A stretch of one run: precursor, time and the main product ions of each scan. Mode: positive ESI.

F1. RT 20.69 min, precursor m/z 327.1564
62.9819 <3>
70.0656 <2>
88.9508 <2>
89.0600 <4>
95.0858 <2>
100.0390 <2>
109.1013 <3>
111.0217 <2>
118.8751 <2>
121.1014 <2>
133.0863 <3>
201.0899 <2>
209.0170 <3>
240.1521 <2>
240.8886 <2>
255.1570 <2>
259.1650 <2>
267.2113 <3>
281.2267 <3>
295.1651 <3>
309.2207 <4>
327.1568 <100>

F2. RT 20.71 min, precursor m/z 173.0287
111.0444 <2>
116.9664 <6>
130.9821 <10>
131.0857 <3>
144.9977 <12>
156.9977 <7>
159.0134 <100>
173.0292 <28>

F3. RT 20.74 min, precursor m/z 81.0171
63.0067 <22>
64.0145 <5>
64.9859 <2>
65.9937 <60>
81.0172 <100>

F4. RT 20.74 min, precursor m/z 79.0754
61.0108 <33>
62.0187 <8>
62.9901 <4>
63.9979 <100>

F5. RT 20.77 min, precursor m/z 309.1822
68.9905 <3>
81.0703 <5>
90.9768 <4>
91.0545 <11>
93.0705 <4>
105.0702 <9>
117.9227 <4>
131.0858 <8>
145.1016 <12>
175.8152 <4>
263.1428 <4>
263.1798 <4>
277.1610 <5>
277.1783 <6>
291.1380 <5>
291.1755 <6>
309.1833 <100>

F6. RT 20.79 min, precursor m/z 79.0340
61.0108 <34>
62.0187 <9>
62.9901 <4>
63.9979 <100>

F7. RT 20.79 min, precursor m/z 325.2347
62.9819 <2>
74.9973 <1>
86.0964 <1>
95.0855 <1>
109.1012 <2>
128.0969 <1>
148.1653 <1>
160.8465 <1>
160.9663 <1>
179.0011 <1>
207.8915 <3>
241.1760 <1>
265.1942 <1>
279.2106 <2>
298.2791 <1>
315.2184 <1>
322.9858 <1>
325.2351 <100>

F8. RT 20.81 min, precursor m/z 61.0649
61.0109 <56>
61.0399 <5>
61.0650 <100>
61.0872 <1>

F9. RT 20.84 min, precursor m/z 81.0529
63.0066 <37>
64.0145 <9>
64.9859 <4>
65.9937 <100>
81.0528 <21>

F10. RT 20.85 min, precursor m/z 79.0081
61.0109 <35>
62.0187 <9>
62.9901 <4>
63.9979 <100>

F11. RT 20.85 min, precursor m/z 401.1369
62.9819 <1>
95.0856 <1>
105.8729 <1>
166.0504 <1>
262.8824 <1>
329.1937 <2>
329.2306 <1>
331.0924 <1>
333.1804 <2>
341.1178 <1>
369.2397 <1>
383.2558 <1>
401.1373 <100>

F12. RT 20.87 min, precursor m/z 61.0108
61.0109 <55>
61.0399 <4>
61.0651 <100>
61.0872 <1>

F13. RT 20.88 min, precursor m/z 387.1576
62.9820 <1>
91.0575 <1>
136.1152 <1>
156.8603 <1>
156.8953 <1>
282.1068 <1>
319.1654 <1>
327.3078 <1>
355.0692 <1>
355.2255 <1>
369.1480 <1>
369.2409 <1>
387.1581 <100>

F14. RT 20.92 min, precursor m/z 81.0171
63.0066 <22>
64.0145 <5>
64.9859 <2>
65.9937 <60>
81.0172 <100>

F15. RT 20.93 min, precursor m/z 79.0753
61.0108 <34>
62.0187 <8>
62.9901 <4>
63.9979 <100>

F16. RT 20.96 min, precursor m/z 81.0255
63.0066 <36>
64.0145 <9>
64.9859 <4>
65.9937 <100>

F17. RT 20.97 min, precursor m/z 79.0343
61.0108 <35>
62.0187 <8>
62.9901 <4>
63.9979 <100>

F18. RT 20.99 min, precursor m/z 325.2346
55.0299 <2>
62.9820 <4>
75.0376 <2>
81.0556 <2>
109.1016 <2>
135.1171 <2>
297.0889 <2>
325.2351 <100>

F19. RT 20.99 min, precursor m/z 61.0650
61.0109 <51>
61.0399 <4>
61.0651 <100>
61.0873 <1>

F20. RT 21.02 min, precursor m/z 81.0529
63.0066 <36>
64.0145 <8>
64.9859 <4>
65.9937 <100>
81.0528 <24>

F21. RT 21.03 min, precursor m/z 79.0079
61.0108 <34>
62.0186 <9>
62.9901 <4>
63.9979 <100>

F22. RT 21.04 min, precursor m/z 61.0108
61.0109 <60>
61.0399 <5>
61.0650 <100>
61.0843 <13>

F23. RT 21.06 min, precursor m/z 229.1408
137.0746 <2>
159.1165 <2>
169.1013 <3>
173.1335 <2>
187.1486 <2>
189.0697 <2>
201.1260 <2>
211.1121 <3>
229.1413 <100>

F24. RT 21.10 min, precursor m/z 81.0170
63.0066 <22>
64.0144 <5>
64.9858 <2>
65.9937 <61>
81.0171 <100>

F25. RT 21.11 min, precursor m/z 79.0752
61.0108 <34>
62.0186 <8>
62.9901 <4>
63.9978 <100>

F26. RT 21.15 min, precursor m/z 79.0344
61.0108 <35>
62.0186 <9>
62.9901 <3>
63.9979 <100>

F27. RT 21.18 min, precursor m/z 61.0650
61.0109 <63>
61.0399 <5>
61.0650 <100>
61.0844 <15>

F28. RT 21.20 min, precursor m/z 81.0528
63.0066 <35>
64.0144 <8>
64.9858 <4>
65.9937 <100>
81.0528 <24>

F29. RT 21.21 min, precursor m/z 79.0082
61.0108 <34>
62.0186 <8>
62.9901 <3>
63.9979 <100>

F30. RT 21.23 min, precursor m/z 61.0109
61.0109 <52>
61.0399 <5>
61.0650 <100>
61.0843 <13>

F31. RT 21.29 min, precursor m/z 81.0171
63.0066 <22>
64.0145 <5>
64.9859 <2>
65.9937 <60>
81.0171 <100>

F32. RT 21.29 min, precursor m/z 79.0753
61.0108 <34>
62.0186 <8>
62.9901 <4>
63.9979 <100>

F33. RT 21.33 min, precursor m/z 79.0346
61.0108 <34>
62.0186 <8>
62.9901 <4>
63.9978 <100>

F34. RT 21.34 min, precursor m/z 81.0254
63.0066 <37>
64.0144 <9>
64.9859 <4>
65.9937 <100>

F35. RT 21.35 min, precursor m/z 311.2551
53.0347 <2>
62.9819 <4>
75.9944 <2>
79.9469 <2>
121.1010 <2>
132.1177 <2>
137.8907 <2>
139.9169 <2>
142.9384 <5>
142.9484 <4>
167.8345 <2>
183.8820 <2>
208.0212 <7>
293.0782 <2>
311.2556 <100>

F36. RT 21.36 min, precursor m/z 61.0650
61.0109 <50>
61.0399 <4>
61.0650 <100>
61.0844 <13>

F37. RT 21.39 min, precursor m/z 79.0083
61.0108 <34>
62.0187 <8>
62.9901 <4>
63.9979 <100>

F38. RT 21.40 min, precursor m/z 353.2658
62.9820 <9>
72.0445 <7>
90.9769 <15>
102.9207 <5>
104.8732 <6>
228.2006 <6>
308.2942 <12>
353.2666 <100>

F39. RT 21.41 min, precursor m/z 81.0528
63.0066 <36>
64.0145 <9>
64.9859 <4>
65.9937 <100>
81.0528 <24>

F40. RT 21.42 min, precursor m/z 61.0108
61.0109 <57>
61.0399 <4>
61.0650 <100>
61.0844 <13>

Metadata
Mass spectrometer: Q Exactive HF
Study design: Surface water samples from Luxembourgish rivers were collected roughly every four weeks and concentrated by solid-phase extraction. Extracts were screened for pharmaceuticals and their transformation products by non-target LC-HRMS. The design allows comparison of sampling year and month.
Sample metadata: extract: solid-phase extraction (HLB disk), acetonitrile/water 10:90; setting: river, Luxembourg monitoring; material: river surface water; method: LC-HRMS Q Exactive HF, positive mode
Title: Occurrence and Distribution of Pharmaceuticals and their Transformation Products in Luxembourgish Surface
